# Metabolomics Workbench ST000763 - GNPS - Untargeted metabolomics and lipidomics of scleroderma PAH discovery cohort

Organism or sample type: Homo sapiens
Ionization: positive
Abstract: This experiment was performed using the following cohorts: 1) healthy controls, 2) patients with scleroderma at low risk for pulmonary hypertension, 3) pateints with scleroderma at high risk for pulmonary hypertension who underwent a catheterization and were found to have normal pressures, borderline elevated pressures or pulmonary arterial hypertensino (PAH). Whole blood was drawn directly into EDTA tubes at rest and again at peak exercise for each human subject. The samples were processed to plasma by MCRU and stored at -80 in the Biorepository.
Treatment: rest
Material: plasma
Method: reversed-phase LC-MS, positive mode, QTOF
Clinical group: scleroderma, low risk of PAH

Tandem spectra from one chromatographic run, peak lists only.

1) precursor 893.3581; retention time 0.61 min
strong (>30%): 453.1651 479.1632 893.3626
medium (5-30%): 437.1893 479.2650
weak (<5%): 479.3289 478.1557

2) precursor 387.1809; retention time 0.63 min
strong (>30%): 105.0715 331.1302
medium (5-30%): 175.0160 121.0660 267.1233 275.0682 231.0786
weak (<5%): 133.0661 147.0660 93.0715 281.1024 369.1743 119.0505 129.0551

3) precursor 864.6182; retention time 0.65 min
strong (>30%): 415.2121 432.2363 416.2137 864.6256 433.2385
medium (5-30%): 417.2188 434.2473 119.0860 449.2414 453.1681 454.1719 281.1411 437.1946 298.1407 431.2028 450.2323 450.2807 438.1964

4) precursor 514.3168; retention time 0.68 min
strong (>30%): 514.3151
medium (5-30%): 100.1139 415.2112 119.0864
weak (<5%): 135.0810 281.1381 83.0878 454.1613

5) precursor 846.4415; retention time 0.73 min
strong (>30%): 415.2100 432.2367
medium (5-30%): 846.4379 281.1386 119.0861
weak (<5%): 135.0810 397.2007 295.1177

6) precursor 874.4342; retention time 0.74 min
strong (>30%): 460.2528 443.2035 415.2117
medium (5-30%): 432.2372 119.0857
weak (<5%): 460.1848 459.1772 281.1376

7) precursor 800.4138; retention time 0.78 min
strong (>30%): 415.2104 369.1819 800.4109 386.2101
medium (5-30%): 432.2373 313.1204 119.0866 281.1386
weak (<5%): 135.0810

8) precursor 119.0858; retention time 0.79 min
strong (>30%): 119.0878 91.0565
medium (5-30%): 77.0408 117.0724 103.0564 65.0409 115.0558 79.0571 78.0481
weak (<5%): 104.0632 51.0264 60.0489 77.0522 102.0917 59.0530 53.0436 59.0574 102.0519

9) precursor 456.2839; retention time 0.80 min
strong (>30%): 456.2788 88.1137
medium (5-30%): 439.3387 421.3323 403.3186 385.3115 375.3284
weak (<5%): 59.0623 367.2997 133.0873 327.1978 303.2302 361.3118 289.2215 119.0883 279.2305 89.0617 305.2491

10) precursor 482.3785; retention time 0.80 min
strong (>30%): 465.3583 447.3459 429.3374 482.3735 411.3248
medium (5-30%): 401.3430 279.2351 422.2231 387.3242 419.3485 315.2283 313.2630 405.3378 305.2520 289.2194 283.1741
weak (<5%): 303.2299 299.2379

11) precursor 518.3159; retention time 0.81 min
strong (>30%): 415.2130 518.3095 501.2855 119.0872
medium (5-30%): 135.0819 281.1388 477.1350 102.1292
weak (<5%): 297.1304 165.0777 458.1432 103.1330

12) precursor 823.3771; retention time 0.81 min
strong (>30%): 437.1933 823.3782
medium (5-30%): 409.1722 438.1964
weak (<5%): 455.1690 439.2014 453.1646 408.1853

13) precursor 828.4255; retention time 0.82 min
strong (>30%): 414.2268 397.2012 828.4256
medium (5-30%): 415.2103 263.1280 119.0856 432.2423
weak (<5%): 437.1873 460.2678

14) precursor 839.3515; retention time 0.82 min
strong (>30%): 453.1682 425.1460 839.3582
medium (5-30%): 455.1664 454.1687 424.1623 423.1560
weak (<5%): 425.2509 424.2144 415.2097 423.2274 407.1563

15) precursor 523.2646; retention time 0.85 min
strong (>30%): 523.2644 450.1537
medium (5-30%): 394.0900 449.1484 393.0866 506.2158 337.0289 338.0287
weak (<5%): 467.1821 260.9898 438.1986

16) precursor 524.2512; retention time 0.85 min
strong (>30%): 451.1656
medium (5-30%): 524.2523 395.1015 331.1320 507.2256 387.1952 433.1551
weak (<5%): 377.0935

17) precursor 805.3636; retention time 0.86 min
strong (>30%): 437.1952 805.3741
medium (5-30%): 391.1824
weak (<5%): 421.2227

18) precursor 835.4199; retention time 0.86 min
strong (>30%): 421.2170 835.4124 437.1944
medium (5-30%): 420.1933

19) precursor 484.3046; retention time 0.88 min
strong (>30%): 484.3066 88.1137
medium (5-30%): 431.3517 467.3690 449.3625 403.3595 413.3406 100.1126
weak (<5%): 389.3445 251.1302

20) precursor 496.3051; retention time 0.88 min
strong (>30%): 496.3044
medium (5-30%): 100.1134
weak (<5%): 119.0856 397.2105 263.1295 479.3356 438.1946 83.0881 437.2039 479.3634 207.0967 397.1933 436.1586 283.1752 199.1110 461.3236 461.3533 197.1942

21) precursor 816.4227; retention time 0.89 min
strong (>30%): 415.2103 251.1263 385.2021 432.2372
medium (5-30%): 402.2280 119.0867 133.0653 281.1398

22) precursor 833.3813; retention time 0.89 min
strong (>30%): 419.1832 833.3906 437.1942
medium (5-30%): 435.1584
weak (<5%): 421.2194

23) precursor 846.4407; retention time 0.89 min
strong (>30%): 415.2120 432.2386
medium (5-30%): 846.4399 281.1382 119.0860

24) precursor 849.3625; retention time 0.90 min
strong (>30%): 435.1640 437.1944
medium (5-30%): 453.1657
weak (<5%): 417.2169 416.2181

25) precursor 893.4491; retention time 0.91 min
strong (>30%): 479.2403 893.4415
medium (5-30%): 437.1949
weak (<5%): 495.2120 419.1846

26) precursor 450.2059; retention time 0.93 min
strong (>30%): 433.1766 119.0858
medium (5-30%): 450.2109 397.3136 394.0872
weak (<5%): 349.0980 415.3121 135.0813

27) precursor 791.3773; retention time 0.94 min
strong (>30%): 407.1832 791.3783
medium (5-30%): 437.1938 479.2412 423.1586
weak (<5%): 377.1742 421.2004

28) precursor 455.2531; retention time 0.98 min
strong (>30%): 455.2502
medium (5-30%): 59.0633
weak (<5%): 437.3612 438.3343 402.3019 119.0869 395.1636 438.3578 402.3238 438.2447 438.2233 419.3423 414.2623 395.2053 252.2031 420.3159 397.1933 335.1903

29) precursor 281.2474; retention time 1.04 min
strong (>30%): 151.0287 150.0255 149.0228 281.2455
medium (5-30%): 263.2355 207.0903 245.2232 57.0731 122.0304 135.0827 95.0857 253.2475 239.1609 263.1235 81.0737 165.1278 206.0923 141.1266

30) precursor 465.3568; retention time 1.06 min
strong (>30%): 465.3517 447.3453 405.1701
medium (5-30%): 429.3327 411.3177 337.1805 133.0647 401.3363 279.2328 187.1109 263.1258 305.2414 448.3380 397.1920 447.3759 387.3187 315.2281 361.2790

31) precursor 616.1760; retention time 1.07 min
strong (>30%): 616.1724
medium (5-30%): 557.1594
weak (<5%): 599.4392 465.1812 459.2862 133.0862 556.2779 598.4634 599.2319 273.2449 465.1530 496.1679 177.1147 221.1466 274.2774

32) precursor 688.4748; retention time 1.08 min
strong (>30%): 274.2727
medium (5-30%): 688.4847
weak (<5%): 503.3101

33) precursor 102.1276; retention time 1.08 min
strong (>30%): 102.1294 60.0478
medium (5-30%): 60.0843

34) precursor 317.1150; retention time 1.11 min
strong (>30%): 317.1145 282.2491 300.2627
medium (5-30%): 264.2382 281.2452 256.9666 246.2300
weak (<5%): 71.0863 254.2592 208.1738 196.9175 236.2441 122.1055 163.1480 81.0733 164.1555 112.1189 91.0552

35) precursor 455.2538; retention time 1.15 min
strong (>30%): 455.2518 59.0631
weak (<5%): 402.3439 119.0860 401.3412 395.3496 419.3530 397.1769 437.3567

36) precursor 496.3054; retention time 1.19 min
strong (>30%): 496.3066 100.1128
medium (5-30%): 397.2000 479.3702 263.1237 461.3524 478.3224
weak (<5%): 83.0875 184.0742 437.1852 119.0850 479.2261 479.2032 425.3442 185.0730 415.3593 443.3389 438.2011

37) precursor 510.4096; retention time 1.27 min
strong (>30%): 475.3771 493.3867 457.3690 439.3563
medium (5-30%): 415.3568 429.3755 433.3663 343.2621 359.2635
weak (<5%): 279.2304 327.1970 211.2049 345.2649 413.3322 393.2935 257.1942 361.2729 263.1866

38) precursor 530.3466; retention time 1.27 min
strong (>30%): 530.3472 88.1135
medium (5-30%): 389.2704 281.2491 317.2703 513.4135
weak (<5%): 100.1136 299.2552 263.2383 495.3897 161.1297 203.1769 249.1176 495.4102 245.2265 59.0634 133.0990 88.0778

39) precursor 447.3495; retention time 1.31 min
strong (>30%): 447.3451
medium (5-30%): 391.1028 429.3368 317.2440 161.0393 430.2276 335.0402 267.1692 411.3245 167.1239 119.0848 267.1843 220.1060 401.3368 393.3161 391.1299
weak (<5%): 309.2140 59.0651

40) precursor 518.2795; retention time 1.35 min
strong (>30%): 459.2482 88.1138 313.2773
medium (5-30%): 146.9822 415.2127
weak (<5%): 86.0998

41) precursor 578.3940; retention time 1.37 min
strong (>30%): 520.3397 578.3950 561.2782 451.1643
medium (5-30%): 184.0738 395.1007 502.3310 518.3477
weak (<5%): 560.4112

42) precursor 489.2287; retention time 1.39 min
strong (>30%): 489.2273
medium (5-30%): 59.0629
weak (<5%): 472.2694 321.2385 105.0701 416.2131 303.2299 209.1148 431.1848 471.3581 211.1315 472.4097 454.3832 472.2854 119.0809 472.3368 471.3690 301.2218

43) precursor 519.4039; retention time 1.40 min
strong (>30%): 519.4013 501.3911 460.2504
medium (5-30%): 465.3665 403.3560 314.2752 146.9813 88.1130 459.2555 483.3875 399.1749 437.1915 451.1680 313.2701
weak (<5%): 447.3645 483.3708 389.3407 405.2929

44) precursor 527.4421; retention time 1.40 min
strong (>30%): 527.4403
medium (5-30%): 59.0634
weak (<5%): 219.1733 386.2667 492.3734 113.0976 467.1772 491.3217 474.3649 510.3864 163.1111 486.3043 454.2478 509.3208

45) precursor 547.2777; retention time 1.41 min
strong (>30%): 547.2774 184.0725 530.3765
medium (5-30%): 529.3424 185.0778 104.1088 59.0627 119.0882
weak (<5%): 417.1656 318.1757 292.2379 319.1861 545.6094 404.2309 133.0794 487.3070 317.1764 383.1336

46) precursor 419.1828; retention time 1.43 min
strong (>30%): 419.1845
medium (5-30%): 318.1956 326.7098 359.1753 133.0876
weak (<5%): 149.0214 89.0615 401.3435 221.1381 383.2991 402.2840 365.2834 89.1154 177.1135 155.1019 157.0971 317.1942 385.2338

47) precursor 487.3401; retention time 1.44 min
strong (>30%): 487.3391 470.3932 434.3696
medium (5-30%): 416.3596 321.2405 452.3777
weak (<5%): 406.3810 368.3553 398.3540 392.3629 245.1490 350.3503 247.1672 469.3918

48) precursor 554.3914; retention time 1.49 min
strong (>30%): 496.3401
medium (5-30%): 554.3940 184.0734 478.3305

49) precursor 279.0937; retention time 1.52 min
strong (>30%): 279.0911 149.0233 98.9760 201.0462 158.9967
medium (5-30%): 159.0322 219.0170 219.0552 88.1129 205.0862 219.0885
weak (<5%): 173.0503 177.0426 121.0290

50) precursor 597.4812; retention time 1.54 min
strong (>30%): 496.3412
medium (5-30%): 184.0717 59.0630 517.3561 535.2887 104.1060 497.3408
weak (<5%): 478.3312 579.3564 579.4938 219.1739

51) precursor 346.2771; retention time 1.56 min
strong (>30%): 346.2753 329.0044
medium (5-30%): 98.9851 252.9969 174.9933 250.9977 176.9888
weak (<5%): 329.0743 329.2594 329.0932 311.2600 88.1119 286.0692 329.2271 117.0709 328.0085 311.2993 199.1630

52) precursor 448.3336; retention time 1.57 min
strong (>30%): 431.2108
medium (5-30%): 389.2698 340.2075 348.7234 225.0446 430.3405 133.0857
weak (<5%): 177.1124 89.0610 412.3275 413.2877

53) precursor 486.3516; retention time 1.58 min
strong (>30%): 469.3882 433.3671 415.3569
medium (5-30%): 451.3779 486.3534 405.3745 391.3584 367.3573 397.3474 291.2316
weak (<5%): 88.1136 409.3697

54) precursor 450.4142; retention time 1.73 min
strong (>30%): 450.4151 88.1133 433.1529
medium (5-30%): 433.2148 432.3544
weak (<5%): 414.3354 367.1605 433.3261

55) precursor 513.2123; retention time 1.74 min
strong (>30%): 457.1515 513.2130
medium (5-30%): 496.3956 250.9865 328.2056 327.2016 478.3968 393.1794
weak (<5%): 133.0853

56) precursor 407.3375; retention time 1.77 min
strong (>30%): 325.2099 407.3321 88.1153 239.1469 347.2108
medium (5-30%): 371.2854 389.3054 133.0882 89.1186 149.0385 98.9871 361.1691 89.0586 324.1459 306.1503 298.0819 149.0215 177.1046

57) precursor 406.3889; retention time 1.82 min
strong (>30%): 88.1137 406.3899
medium (5-30%): 371.2798 389.1229 389.3345
weak (<5%): 281.0447 389.1861 389.2370 319.1882

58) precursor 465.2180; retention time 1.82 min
strong (>30%): 235.1467 331.1461 465.2165
medium (5-30%): 220.1239 237.1646 448.3527 197.0734 313.1344 281.1094 119.0868 224.1726 223.1685 412.3330
weak (<5%): 299.1127 259.0105 223.1491 405.1897 213.0557

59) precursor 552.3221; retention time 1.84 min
strong (>30%): 552.3208 88.1135
medium (5-30%): 535.3997
weak (<5%): 472.3720 517.4213 517.3846 237.1609 481.3667 465.2302 535.3090 499.4050 492.1588 119.0878 535.2910 220.1223 535.3820 509.2661 499.3885

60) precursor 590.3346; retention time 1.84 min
strong (>30%): 590.3329 435.1670
medium (5-30%): 491.2306 532.3355 229.0027 510.4393 493.4198 473.2639
weak (<5%): 573.4537 379.0999 555.4432 183.0396 100.1136 555.4265 505.3695 493.4035

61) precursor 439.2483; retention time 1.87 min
strong (>30%): 319.1947 439.2478
medium (5-30%): 379.2175 135.0808 207.1013 263.1272
weak (<5%): 133.0663

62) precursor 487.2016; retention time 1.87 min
strong (>30%): 487.2004
medium (5-30%): 219.0553 353.1293
weak (<5%): 434.3716 443.3286 470.3867 469.3976 429.2392 428.2786 406.3803 88.1128 157.0642 275.1238 485.6764 353.1744

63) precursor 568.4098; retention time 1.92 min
strong (>30%): 510.3549
medium (5-30%): 568.4069 184.0731 492.3424

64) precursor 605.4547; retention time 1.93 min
strong (>30%): 325.2114
weak (<5%): 88.1134 102.1282

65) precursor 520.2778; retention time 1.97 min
strong (>30%): 503.2561 447.1938
medium (5-30%): 313.1207 520.2830
weak (<5%): 369.1838 283.1096

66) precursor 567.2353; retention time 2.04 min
strong (>30%): 567.2392
medium (5-30%): 526.2415 59.0632 507.3333
weak (<5%): 447.2693 507.2801 466.1879 550.4547 522.4357 514.4291 377.3399 532.4465 549.4547 531.4418 447.2918 505.1063 526.2905 549.4329

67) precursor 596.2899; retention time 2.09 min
strong (>30%): 596.2877 88.1121
medium (5-30%): 578.4846 560.4815 477.1140
weak (<5%): 436.3513 536.3072 561.4706 543.4776 533.2100 464.3714 579.1660 579.4897 540.0984 439.1632 543.4560 579.4255 560.3672

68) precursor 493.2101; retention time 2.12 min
strong (>30%): 433.1530 377.0908
medium (5-30%): 335.1766 321.0279 279.1131 223.0513 271.2050 215.1433 493.2100
weak (<5%): 476.3814

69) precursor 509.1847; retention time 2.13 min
strong (>30%): 509.1856
medium (5-30%): 453.1198 492.2235 436.1631
weak (<5%): 380.0996 223.0520 321.0296 379.0929 397.0591 279.1180 335.1760 88.1129 435.1519 323.0370 322.0336 491.2133 147.1196 215.1461

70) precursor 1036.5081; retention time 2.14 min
strong (>30%): 531.2745 548.2993 1036.5094
medium (5-30%): 397.1978
weak (<5%): 119.0858 411.1805

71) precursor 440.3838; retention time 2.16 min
strong (>30%): 440.3831 423.3545 241.1527
medium (5-30%): 240.1501 279.2174 239.1488 405.3347 380.1726 133.0851 89.0617 387.3244 380.3031 134.0905 399.3275
weak (<5%): 377.3422 339.2767 339.2584 177.1138

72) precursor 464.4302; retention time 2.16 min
strong (>30%): 464.4283 88.1136 171.1377 447.3463
medium (5-30%): 429.3358 292.3006 310.3097 446.3075 401.3401 390.2706 411.3324 223.1682
weak (<5%): 411.3168 383.3337 161.1298 303.1841 447.2946

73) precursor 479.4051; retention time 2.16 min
strong (>30%): 299.1873
medium (5-30%): 359.2413 59.0628 359.2127 443.3408 102.1299 378.1983 103.1341 88.1139 444.3548 443.3151 358.2191 443.2903
weak (<5%): 361.2159

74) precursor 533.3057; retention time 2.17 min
strong (>30%): 119.0859 120.0889 474.2674
medium (5-30%): 133.0645 237.1630 413.1855 399.2100 121.0928 309.1262 473.2733 134.0677 398.2043 412.1814 264.1317 235.1477 308.1219 135.0761 263.1247
